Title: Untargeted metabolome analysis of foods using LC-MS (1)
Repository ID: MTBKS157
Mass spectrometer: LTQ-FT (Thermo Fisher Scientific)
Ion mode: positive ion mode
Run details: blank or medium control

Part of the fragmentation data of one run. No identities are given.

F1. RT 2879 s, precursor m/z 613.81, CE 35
| m/z | rel. int. |
|---|---|
| 220.94 | 73 |
| 236.21 | 165 |
| 334.07 | 999 |
| 335.89 | 537 |
| 429.52 | 264 |
| 484.05 | 453 |
| 568.64 | 193 |
| 577.31 | 242 |
| 595.41 | 792 |

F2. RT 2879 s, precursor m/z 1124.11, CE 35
| m/z | rel. int. |
|---|---|
| 662.71 | 147 |
| 879.19 | 773 |
| 989.98 | 435 |
| 1114.93 | 999 |

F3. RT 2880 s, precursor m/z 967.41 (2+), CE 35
| m/z | rel. int. |
|---|---|
| 874.91 | 72 |
| 1219.76 | 63 |
| 1706.40 | 44 |
| 1729.44 | 65 |
| 1782.33 | 44 |
| 1800.40 | 238 |
| 1815.28 | 38 |
| 1820.01 | 33 |
| 1826.38 | 37 |
| 1843.45 | 55 |
| 1850.71 | 33 |
| 1852.74 | 47 |
| 1860.46 | 222 |
| 1874.00 | 794 |
| 1883.60 | 201 |
| 1889.11 | 187 |
| 1891.39 | 58 |
| 1892.40 | 30 |
| 1896.26 | 202 |
| 1900.70 | 166 |
| 1903.39 | 85 |
| 1905.52 | 759 |
| 1907.60 | 999 |
| 1908.83 | 67 |
| 1910.65 | 159 |
| 1912.15 | 34 |
| 1913.06 | 43 |
| 1914.49 | 78 |
| 1915.48 | 893 |
| 1920.25 | 329 |
| 1921.95 | 688 |
| 1922.59 | 98 |
| 1924.94 | 80 |
| 1927.31 | 33 |
| 1929.50 | 529 |
| 1934.47 | 154 |

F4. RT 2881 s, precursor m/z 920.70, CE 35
| m/z | rel. int. |
|---|---|
| 455.64 | 617 |
| 644.26 | 522 |
| 865.68 | 746 |
| 882.19 | 522 |
| 904.30 | 869 |
| 912.62 | 999 |

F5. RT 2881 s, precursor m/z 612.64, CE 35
| m/z | rel. int. |
|---|---|
| 270.26 | 235 |
| 315.35 | 820 |
| 357.75 | 605 |
| 386.98 | 306 |
| 400.03 | 635 |
| 568.21 | 267 |
| 569.50 | 221 |
| 571.44 | 999 |
| 594.73 | 684 |
| 595.33 | 204 |

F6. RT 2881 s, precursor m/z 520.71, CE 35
| m/z | rel. int. |
|---|---|
| 204.49 | 166 |
| 239.21 | 85 |
| 273.35 | 320 |
| 313.25 | 119 |
| 326.42 | 60 |
| 465.04 | 81 |
| 467.38 | 184 |
| 473.80 | 135 |
| 474.84 | 325 |
| 477.07 | 160 |
| 478.51 | 104 |
| 493.78 | 59 |
| 502.89 | 999 |

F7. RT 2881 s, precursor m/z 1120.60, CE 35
| m/z | rel. int. |
|---|---|
| 851.05 | 576 |
| 1071.76 | 999 |

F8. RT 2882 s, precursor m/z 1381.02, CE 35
| m/z | rel. int. |
|---|---|
| 804.60 | 999 |
| 1027.40 | 179 |
| 1291.19 | 609 |
| 1299.80 | 486 |
| 1301.43 | 583 |

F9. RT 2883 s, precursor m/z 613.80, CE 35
| m/z | rel. int. |
|---|---|
| 265.08 | 142 |
| 396.77 | 525 |
| 415.01 | 999 |
| 418.30 | 220 |
| 438.01 | 444 |
| 528.32 | 245 |
| 532.88 | 324 |
| 551.58 | 290 |
| 553.98 | 176 |
| 577.99 | 392 |
| 590.66 | 260 |
| 596.16 | 466 |

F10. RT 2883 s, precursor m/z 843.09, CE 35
| m/z | rel. int. |
|---|---|
| 416.52 | 327 |
| 563.83 | 260 |
| 815.58 | 503 |
| 842.70 | 999 |

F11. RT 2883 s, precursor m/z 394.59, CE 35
| m/z | rel. int. |
|---|---|
| 145.03 | 206 |
| 169.08 | 598 |
| 220.93 | 251 |
| 237.11 | 298 |
| 262.24 | 275 |
| 265.05 | 782 |
| 268.13 | 626 |
| 271.16 | 385 |
| 293.33 | 999 |
| 303.33 | 394 |
| 335.04 | 328 |
| 341.04 | 328 |
| 345.25 | 410 |
| 348.98 | 532 |
| 359.07 | 634 |
| 362.89 | 266 |
| 375.00 | 172 |
| 376.60 | 361 |

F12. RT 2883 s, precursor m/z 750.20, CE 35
| m/z | rel. int. |
|---|---|
| 604.40 | 194 |
| 687.50 | 281 |
| 704.21 | 260 |
| 730.93 | 216 |
| 731.89 | 566 |
| 737.53 | 999 |

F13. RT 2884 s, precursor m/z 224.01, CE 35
| m/z | rel. int. |
|---|---|
| 179.81 | 21 |
| 182.86 | 999 |
| 193.11 | 26 |
| 200.99 | 46 |
| 205.95 | 62 |
| 207.11 | 314 |

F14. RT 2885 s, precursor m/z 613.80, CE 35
| m/z | rel. int. |
|---|---|
| 256.30 | 149 |
| 256.95 | 114 |
| 409.46 | 355 |
| 415.26 | 195 |
| 455.34 | 287 |
| 531.70 | 999 |
| 595.89 | 160 |

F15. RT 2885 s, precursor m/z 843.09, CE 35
| m/z | rel. int. |
|---|---|
| 732.26 | 999 |

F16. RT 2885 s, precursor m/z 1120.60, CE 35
| m/z | rel. int. |
|---|---|
| 665.98 | 290 |
| 878.91 | 999 |

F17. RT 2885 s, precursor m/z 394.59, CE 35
| m/z | rel. int. |
|---|---|
| 157.02 | 213 |
| 183.21 | 240 |
| 201.21 | 212 |
| 264.46 | 999 |
| 279.88 | 306 |
| 319.38 | 279 |
| 338.03 | 160 |
| 353.48 | 489 |
| 363.28 | 571 |
| 377.34 | 837 |
| 385.61 | 682 |

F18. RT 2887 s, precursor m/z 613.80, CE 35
| m/z | rel. int. |
|---|---|
| 220.98 | 226 |
| 353.26 | 229 |
| 356.23 | 223 |
| 410.24 | 231 |
| 455.44 | 378 |
| 457.55 | 90 |
| 467.23 | 330 |
| 472.33 | 112 |
| 485.22 | 112 |
| 516.15 | 195 |
| 517.15 | 53 |
| 565.88 | 250 |
| 566.98 | 117 |
| 570.18 | 324 |
| 574.77 | 999 |
| 578.46 | 345 |
| 603.53 | 330 |

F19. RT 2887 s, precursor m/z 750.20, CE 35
| m/z | rel. int. |
|---|---|
| 440.47 | 152 |
| 548.20 | 433 |
| 611.18 | 821 |
| 743.63 | 999 |

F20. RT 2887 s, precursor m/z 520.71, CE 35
| m/z | rel. int. |
|---|---|
| 386.09 | 394 |
| 418.37 | 88 |
| 439.25 | 390 |
| 453.46 | 265 |
| 492.76 | 419 |
| 503.42 | 999 |
| 504.13 | 168 |
| 505.98 | 275 |

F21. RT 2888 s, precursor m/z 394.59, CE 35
| m/z | rel. int. |
|---|---|
| 151.97 | 81 |
| 239.13 | 68 |
| 248.21 | 218 |
| 249.13 | 265 |
| 265.06 | 324 |
| 282.19 | 88 |
| 319.36 | 254 |
| 327.40 | 61 |
| 341.54 | 95 |
| 358.08 | 353 |
| 363.27 | 999 |
| 367.54 | 82 |
| 371.16 | 170 |
| 376.31 | 354 |
| 377.14 | 994 |

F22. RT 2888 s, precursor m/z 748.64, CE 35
| m/z | rel. int. |
|---|---|
| 262.98 | 284 |
| 410.03 | 999 |
| 729.80 | 248 |

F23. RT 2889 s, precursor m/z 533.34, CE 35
| m/z | rel. int. |
|---|---|
| 221.16 | 908 |
| 229.62 | 144 |
| 242.91 | 182 |
| 251.62 | 122 |
| 263.90 | 128 |
| 273.57 | 96 |
| 283.99 | 149 |
| 294.65 | 430 |
| 295.39 | 671 |
| 300.17 | 59 |
| 309.10 | 75 |
| 313.27 | 119 |
| 338.84 | 367 |
| 353.43 | 54 |
| 397.11 | 65 |
| 437.31 | 85 |
| 449.53 | 379 |
| 450.74 | 96 |
| 456.45 | 320 |
| 472.39 | 341 |
| 473.40 | 104 |
| 485.31 | 125 |
| 487.46 | 74 |
| 488.43 | 43 |
| 489.88 | 58 |
| 494.34 | 80 |
| 502.68 | 229 |
| 505.75 | 272 |
| 515.17 | 202 |
| 516.35 | 999 |
| 521.23 | 132 |
| 524.85 | 585 |
| 533.73 | 257 |

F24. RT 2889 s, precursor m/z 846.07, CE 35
| m/z | rel. int. |
|---|---|
| 384.14 | 995 |
| 534.75 | 558 |
| 776.87 | 999 |

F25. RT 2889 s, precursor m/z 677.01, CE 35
| m/z | rel. int. |
|---|---|
| 282.01 | 125 |
| 534.87 | 282 |
| 576.78 | 999 |
| 581.41 | 449 |
| 613.04 | 147 |
| 641.00 | 347 |
| 650.84 | 819 |
| 658.79 | 634 |
| 662.05 | 261 |
| 676.98 | 912 |

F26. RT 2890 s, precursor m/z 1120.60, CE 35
| m/z | rel. int. |
|---|---|
| 526.03 | 462 |
| 879.82 | 690 |
| 890.30 | 423 |
| 1017.85 | 110 |
| 1077.42 | 470 |
| 1115.92 | 999 |

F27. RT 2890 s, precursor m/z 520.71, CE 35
| m/z | rel. int. |
|---|---|
| 286.19 | 224 |
| 344.21 | 224 |
| 409.28 | 361 |
| 502.30 | 299 |
| 503.40 | 999 |

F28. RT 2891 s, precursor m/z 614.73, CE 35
| m/z | rel. int. |
|---|---|
| 217.52 | 999 |
| 456.46 | 156 |
| 568.97 | 251 |
| 579.35 | 204 |
| 586.42 | 251 |

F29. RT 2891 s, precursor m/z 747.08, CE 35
| m/z | rel. int. |
|---|---|
| 526.79 | 430 |
| 599.98 | 999 |
| 715.88 | 767 |
| 739.77 | 533 |

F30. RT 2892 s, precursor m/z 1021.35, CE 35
| m/z | rel. int. |
|---|---|
| 454.13 | 676 |
| 566.26 | 282 |
| 703.66 | 407 |
| 740.62 | 885 |
| 778.12 | 560 |
| 790.27 | 140 |
| 885.28 | 999 |
| 890.11 | 684 |
| 927.33 | 936 |
| 939.57 | 281 |
| 965.59 | 196 |
| 1003.90 | 371 |

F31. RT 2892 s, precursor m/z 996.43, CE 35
| m/z | rel. int. |
|---|---|
| 982.69 | 999 |

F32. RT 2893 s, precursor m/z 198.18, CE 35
| m/z | rel. int. |
|---|---|
| 69.09 | 136 |
| 71.00 | 74 |
| 72.02 | 120 |
| 79.02 | 49 |
| 80.86 | 255 |
| 82.92 | 999 |
| 85.18 | 36 |
| 87.87 | 43 |
| 90.96 | 104 |
| 92.97 | 236 |
| 94.83 | 396 |
| 96.91 | 779 |
| 98.84 | 38 |
| 99.87 | 266 |
| 106.96 | 800 |
| 109.85 | 171 |
| 111.15 | 79 |
| 113.98 | 303 |
| 121.00 | 391 |
| 123.85 | 128 |
| 125.22 | 79 |
| 127.92 | 267 |
| 130.09 | 52 |
| 135.28 | 77 |
| 137.73 | 36 |
| 154.36 | 44 |
| 156.60 | 491 |
| 162.96 | 171 |
| 180.00 | 263 |
| 181.04 | 97 |
| 198.17 | 27 |

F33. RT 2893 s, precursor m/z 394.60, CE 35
| m/z | rel. int. |
|---|---|
| 131.05 | 344 |
| 151.37 | 567 |
| 157.24 | 270 |
| 163.24 | 502 |
| 185.35 | 667 |
| 336.18 | 248 |
| 337.18 | 999 |
| 376.47 | 442 |

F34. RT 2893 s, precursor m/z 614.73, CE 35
| m/z | rel. int. |
|---|---|
| 160.57 | 988 |
| 227.52 | 177 |
| 356.97 | 999 |
| 500.47 | 398 |
| 516.97 | 423 |
| 538.22 | 401 |
| 596.17 | 218 |
| 597.28 | 300 |
| 598.75 | 641 |
| 614.39 | 645 |

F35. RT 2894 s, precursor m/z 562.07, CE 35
| m/z | rel. int. |
|---|---|
| 259.09 | 143 |
| 325.36 | 153 |
| 367.44 | 463 |
| 391.23 | 112 |
| 431.51 | 174 |
| 448.14 | 225 |
| 465.37 | 256 |
| 481.38 | 705 |
| 504.40 | 413 |
| 510.00 | 321 |
| 525.04 | 163 |
| 541.99 | 686 |
| 543.51 | 999 |
| 561.81 | 338 |

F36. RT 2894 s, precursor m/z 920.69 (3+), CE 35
| m/z | rel. int. |
|---|---|
| 1835.95 | 88 |
| 1861.37 | 84 |
| 1881.84 | 31 |
| 1885.29 | 30 |
| 1896.49 | 21 |
| 1899.78 | 31 |
| 1914.54 | 51 |
| 1915.35 | 86 |
| 1921.93 | 34 |
| 1941.54 | 23 |
| 1949.63 | 34 |
| 1952.75 | 46 |
| 1956.61 | 44 |
| 1961.88 | 28 |
| 1965.11 | 44 |
| 1971.34 | 123 |
| 1973.12 | 94 |
| 1976.60 | 152 |
| 1978.33 | 999 |
| 1979.63 | 21 |
| 1980.57 | 24 |
| 1981.43 | 37 |
| 1983.94 | 51 |
| 1985.47 | 82 |
| 1987.41 | 24 |
| 1989.73 | 36 |
| 1999.62 | 69 |

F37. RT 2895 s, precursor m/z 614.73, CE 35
| m/z | rel. int. |
|---|---|
| 329.28 | 759 |
| 381.08 | 213 |
| 454.05 | 352 |
| 499.15 | 271 |
| 501.27 | 999 |
| 542.16 | 360 |
| 595.77 | 623 |

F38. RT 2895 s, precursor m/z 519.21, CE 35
| m/z | rel. int. |
|---|---|
| 258.58 | 86 |
| 301.38 | 198 |
| 313.20 | 85 |
| 318.44 | 118 |
| 353.95 | 270 |
| 368.09 | 66 |
| 426.67 | 189 |
| 434.76 | 294 |
| 445.44 | 66 |
| 456.60 | 190 |
| 459.12 | 47 |
| 477.79 | 145 |
| 480.89 | 168 |
| 493.01 | 85 |
| 498.50 | 302 |
| 500.04 | 66 |
| 500.93 | 999 |
| 501.61 | 60 |
| 503.11 | 305 |
| 504.20 | 492 |
| 510.15 | 894 |
| 515.37 | 283 |

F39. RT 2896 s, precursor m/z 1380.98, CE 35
| m/z | rel. int. |
|---|---|
| 982.47 | 999 |

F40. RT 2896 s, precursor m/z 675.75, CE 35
| m/z | rel. int. |
|---|---|
| 356.09 | 668 |
| 391.44 | 627 |
| 407.25 | 999 |
| 658.66 | 811 |
